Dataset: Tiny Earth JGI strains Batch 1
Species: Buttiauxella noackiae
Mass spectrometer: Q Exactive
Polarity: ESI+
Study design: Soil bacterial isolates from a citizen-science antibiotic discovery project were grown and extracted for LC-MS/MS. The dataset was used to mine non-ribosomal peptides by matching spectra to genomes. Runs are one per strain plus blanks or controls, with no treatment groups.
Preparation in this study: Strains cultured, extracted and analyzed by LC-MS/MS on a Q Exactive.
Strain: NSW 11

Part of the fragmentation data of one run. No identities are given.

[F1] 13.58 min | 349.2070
57.0720 46
69.0470 17
70.0674 100
72.0831 62
81.0723 18
85.0309 16
86.0989 47
95.0882 18
116.0735 28
119.0885 16
171.1419 25
227.1078 20
229.1598 41
230.1186 25
244.1347 19
245.1187 41
344.1889 100
345.1924 17

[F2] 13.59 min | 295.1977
57.0719 89
70.0673 38
72.0830 27
81.0722 21
85.0308 22
86.0988 19
95.0881 22
109.1039 16
116.0734 16
137.0628 14
165.0583 33
171.1417 16
193.1266 19
221.1220 100
229.1596 20
245.1184 16
259.1727 15
277.1855 49

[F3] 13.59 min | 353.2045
57.0720 49
69.0470 17
70.0674 99
72.0831 64
85.0309 17
86.0989 47
95.0882 18
115.0419 16
116.0735 26
119.0885 18
171.1420 25
227.1078 21
229.1598 41
230.1187 23
244.1347 18
245.1187 40
344.1891 100
345.1925 16

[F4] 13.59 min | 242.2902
57.0719 66
69.0721 10
70.0673 13
81.0722 15
83.0879 11
85.0308 15
95.0881 20
107.0882 9
109.1039 12
119.0884 10
121.1040 10
133.1042 10
137.0627 28
161.1360 12
165.0582 29
193.1265 21
221.1219 100
222.1252 14

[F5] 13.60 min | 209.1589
57.0718 100
81.0721 34
83.0877 24
85.0306 30
95.0515 28
95.0879 44
105.0723 24
109.1037 28
119.0882 29
121.1038 25
137.0625 49
145.1041 36
159.1200 24
161.1357 38
165.0580 74
167.0736 26
193.1262 56
201.1678 66

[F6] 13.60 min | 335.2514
57.0720 86
70.0674 100
72.0831 68
81.0723 25
85.0309 47
86.0989 53
95.0882 26
115.0419 32
116.0735 30
119.0885 48
133.1043 21
171.1419 29
221.1222 40
227.1077 20
229.1597 42
230.1186 22
245.1186 41
259.1728 20

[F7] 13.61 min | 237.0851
57.0718 42
70.0672 9
81.0721 12
83.0878 8
85.0306 14
95.0879 14
109.1037 8
115.0416 8
119.0882 12
133.1040 9
137.0625 27
145.1041 9
161.1357 11
165.0580 30
193.1262 21
201.1678 14
221.1215 100
222.1249 13

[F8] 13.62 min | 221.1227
57.0719 36
81.0722 9
83.0879 8
85.0308 10
95.0517 7
95.0881 12
105.0726 7
109.1039 7
119.0884 12
133.1042 7
137.0628 18
145.1044 9
159.1204 7
161.1360 10
165.0583 26
193.1267 19
201.1682 19
221.1220 100

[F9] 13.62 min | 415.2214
57.0720 14
69.0471 11
70.0675 100
72.0832 47
83.0517 10
86.0990 42
89.0623 9
116.0736 18
119.0886 69
120.0838 14
171.1420 13
227.1079 24
229.1599 30
230.1188 15
244.1348 15
245.1189 30
344.1891 70
345.1926 13

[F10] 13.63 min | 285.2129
57.0719 77
70.0673 32
72.0830 23
81.0722 20
83.0879 15
85.0308 33
86.0988 17
95.0880 21
109.1038 15
115.0417 14
119.0883 48
165.0582 28
175.1156 14
193.1265 20
221.1219 100
222.1252 15
229.1593 15
277.1853 45

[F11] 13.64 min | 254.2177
57.0719 74
67.0564 16
69.0721 14
70.0673 22
72.0830 18
81.0722 21
83.0879 16
85.0308 27
95.0881 26
109.1039 16
119.0884 53
121.1040 13
137.0628 30
149.0630 34
165.0582 31
193.1266 22
221.1219 100
222.1252 15

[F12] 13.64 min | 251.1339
57.0718 56
70.0673 18
72.0829 14
81.0721 19
83.0878 14
85.0307 24
95.0880 22
109.1038 15
119.0882 51
121.1039 12
137.0626 23
149.0629 38
161.1358 13
165.0581 26
193.1264 21
221.1217 100
222.1251 16
225.0475 13
